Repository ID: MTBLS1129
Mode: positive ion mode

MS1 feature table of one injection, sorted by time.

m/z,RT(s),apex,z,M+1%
427.090,23,1.8e4,-,-
274.090,23,1.7e4,-,-
292.101,23,1.2e4,-,-
171.146,23,7.1e3,-,-
449.077,23,6.4e3,-,-
465.050,23,5.9e3,-,-
370.049,23,5.5e3,-,-
134.115,23,3.4e4,-,-
369.246,23,1.2e4,-,-
317.191,23,6.8e3,-,-
479.049,23,6.4e3,-,-
228.975,23,6.0e3,-,-
102.088,23,5.4e3,-,-
345.211,23,3.9e4,1,19
360.222,23,3.0e4,-,-
851.265,23,2.8e4,1,28
689.209,23,2.2e4,1,24
329.193,23,1.6e4,1,19
343.206,23,1.5e4,-,-
362.009,23,1.4e4,-,-
244.162,23,1.2e4,-,-
867.238,23,1.1e4,1,33
705.185,23,1.1e4,1,27
488.269,23,1.0e4,-,-
374.219,23,9.7e3,-,-
572.379,23,5.9e3,-,-
383.199,23,5.4e3,-,-
446.263,23,5.3e3,-,-
170.072,24,4.2e4,-,-
348.068,24,3.5e4,-,-
228.078,24,3.3e4,-,-
346.038,24,3.1e4,-,-
517.262,24,3.0e4,-,-
324.056,24,2.4e4,-,-
215.065,24,2.1e4,-,-
461.272,24,2.0e4,1,22
361.184,24,1.7e4,-,-
272.169,24,1.5e4,-,-
139.084,24,1.5e4,-,-
277.096,24,1.4e4,-,-
136.059,24,1.2e4,-,-
111.052,24,1.1e4,-,-
188.125,24,1.1e4,1,22
363.186,24,1.1e4,-,-
542.362,24,1.0e4,-,-
373.220,24,9.7e3,-,-
314.080,24,9.5e3,-,-
375.221,24,8.2e3,1,27
363.698,24,7.7e3,2,57
571.185,24,7.5e3,1,21
187.106,24,7.0e3,-,-
303.202,24,6.6e3,-,-
383.994,24,6.0e3,-,-
331.203,24,5.7e3,-,-
214.212,24,5.6e3,-,-
546.294,24,5.6e3,-,-
604.302,24,5.5e3,-,-
386.230,24,5.4e3,-,-
174.146,24,1.3e4,-,-
176.121,24,1.1e4,1,8
279.092,24,7.6e3,-,-
347.033,24,6.2e3,-,-
145.047,24,1.5e4,-,-
204.380,24,1.3e4,-,-
405.206,24,1.0e4,-,-
296.063,25,1.5e4,1,11
316.992,25,1.1e4,-,-
161.976,25,8.8e3,-,-
202.035,25,6.0e3,-,-
193.927,26,8.1e3,1,12
130.524,26,6.9e3,-,-
136.929,27,2.6e4,-,-
265.020,27,1.9e4,-,-
236.070,27,1.9e4,-,-
218.148,27,8.3e3,-,-
195.965,27,1.8e4,-,-
169.033,27,7.0e3,-,-
139.531,28,5.2e3,-,-
646.036,28,7.1e3,1,20
218.980,28,1.2e4,-,-
270.952,28,6.2e3,-,-
139.528,28,6.0e3,-,-
172.971,29,6.3e3,-,-
156.039,30,7.4e3,-,-
141.956,31,2.5e4,-,-
110.007,31,2.4e4,-,-
140.999,31,2.4e4,-,-
198.938,31,2.1e4,-,-
77.036,31,1.7e4,-,-
273.952,31,1.7e4,-,-
88.019,31,1.5e4,-,-
345.211,31,7.0e3,-,-
125.069,32,4.2e4,-,-
258.110,32,8.2e3,-,-
327.058,32,6.5e3,-,-
527.157,32,1.0e4,1,18
361.185,33,1.7e4,-,-
228.081,33,1.6e4,-,-
259.137,33,1.6e4,-,-
515.147,33,1.4e4,2,44
362.009,33,1.0e4,-,-
517.258,33,8.7e3,-,-
113.034,33,7.3e3,-,-
324.060,33,2.7e4,-,-
262.130,33,2.5e4,1,15
174.149,33,9.5e3,-,-
596.172,33,6.2e3,2,56
113.964,33,3.3e4,1,7
188.024,33,3.1e4,-,-
110.012,33,2.9e4,-,-
201.007,33,2.7e4,-,-
110.976,33,2.6e4,-,-
226.961,33,2.5e4,1,4
248.065,33,2.1e4,-,-
136.024,33,1.8e4,-,-
119.019,33,1.3e4,-,-
154.036,33,8.1e3,-,-
173.011,33,7.3e3,-,-
316.989,33,6.6e3,-,-
237.030,34,2.8e4,-,-
152.003,34,2.7e4,1,6
170.012,34,2.7e4,-,-
297.014,34,1.7e4,-,-
346.996,34,1.7e4,-,-
252.988,34,1.3e4,-,-
264.038,34,1.1e4,-,-
315.024,34,6.2e3,-,-
393.000,34,5.7e3,-,-
265.023,34,1.9e4,-,-
145.049,34,1.2e4,-,-
204.383,34,1.0e4,-,-
158.505,34,6.4e3,-,-
134.117,34,1.1e4,-,-
302.971,34,8.4e3,-,-
96.044,34,8.2e3,-,-
135.029,35,6.3e3,-,-
461.271,35,6.9e3,1,25
87.027,35,5.2e3,-,-
330.071,35,3.5e4,1,11
233.059,35,1.8e4,-,-
444.007,35,1.6e4,1,12
308.409,35,1.1e4,-,-
324.046,35,9.6e3,-,-
653.121,35,7.4e3,-,-
291.067,35,6.7e3,-,-
173.523,36,2.2e4,-,-
347.037,36,1.0e4,-,-
110.035,36,2.6e4,-,-
205.021,36,1.7e4,-,-
237.989,36,1.7e4,-,-
193.003,36,1.7e4,-,-
482.080,36,1.7e4,-,-
272.967,36,1.5e4,-,-
137.889,36,1.4e4,-,-
328.534,36,1.2e4,-,-
295.065,36,1.1e4,-,-
357.034,36,1.0e4,-,-
117.519,36,9.0e3,-,-
374.025,36,8.8e3,-,-
236.970,36,8.6e3,-,-
408.999,36,7.0e3,1,17
108.513,36,6.4e3,-,-
311.031,36,5.3e3,-,-
120.019,36,7.4e3,-,-
363.699,38,1.0e4,2,39
128.951,38,2.0e4,-,-
347.025,38,8.5e3,-,-
404.016,38,8.4e3,-,-
203.050,38,5.7e3,-,-
290.017,39,6.2e3,-,-
276.984,39,5.6e3,-,-
334.115,40,7.3e3,1,13
282.119,40,1.4e4,-,-
405.207,40,1.4e4,1,20
150.077,40,5.6e3,-,-
202.519,41,1.0e4,-,-
130.049,41,9.3e3,-,-
236.992,41,4.0e4,-,-
136.062,41,3.6e4,-,-
158.154,41,1.6e4,-,-
223.032,41,1.4e4,-,-
269.529,41,1.1e4,-,-
326.055,41,7.8e3,-,-
232.013,41,6.4e3,-,-
278.020,41,6.0e3,-,-
370.049,41,5.7e3,1,27
211.523,41,5.4e3,-,-
290.135,41,2.7e4,1,12
255.006,41,7.5e3,-,-
250.093,42,1.2e4,-,-
404.175,42,5.5e3,-,-
248.149,43,1.3e4,-,-
156.042,43,6.7e3,2,15
316.049,44,5.5e3,-,-
227.066,44,7.7e3,-,-
203.035,45,6.2e3,-,-
255.945,45,5.6e3,-,-
255.942,45,5.4e3,-,-
159.969,46,1.2e4,-,-
298.044,47,8.4e3,-,-
